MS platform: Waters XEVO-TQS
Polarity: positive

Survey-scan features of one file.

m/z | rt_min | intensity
85.715 | 0.19 | 1.8e6
85.331 | 0.22 | 2.5e6
112.740 | 0.22 | 1.9e6
94.809 | 0.22 | 1.7e6
132.208 | 0.22 | 1.4e6
349.025 | 0.25 | 4.1e7
349.154 | 0.25 | 4.1e7
349.218 | 0.25 | 4.0e7
348.897 | 0.25 | 3.7e7
349.282 | 0.25 | 3.7e7
348.833 | 0.25 | 3.6e7
349.346 | 0.25 | 2.7e7
119.016 | 0.25 | 3.4e6
113.189 | 0.29 | 2.5e6
177.803 | 0.29 | 2.1e6
128.814 | 0.32 | 9.6e6
128.686 | 0.32 | 8.5e6
128.878 | 0.32 | 8.4e6
129.007 | 0.32 | 8.3e6
129.135 | 0.32 | 8.1e6
129.199 | 0.32 | 8.1e6
129.071 | 0.32 | 7.7e6
128.622 | 0.32 | 7.2e6
128.942 | 0.32 | 6.8e6
128.558 | 0.32 | 5.8e6
129.263 | 0.32 | 4.6e6
128.430 | 0.32 | 4.4e6
194.325 | 0.32 | 2.5e6
110.755 | 0.32 | 2.3e6
156.799 | 0.32 | 2.1e6
133.169 | 0.39 | 2.2e6
118.824 | 0.39 | 1.9e6
179.084 | 0.39 | 1.6e6
147.962 | 0.42 | 2.6e6
158.016 | 0.42 | 2.4e6
134.258 | 0.42 | 2.0e6
149.307 | 0.46 | 2.3e6
132.080 | 0.46 | 2.1e6
220.579 | 0.46 | 1.7e6
182.350 | 0.46 | 1.7e6
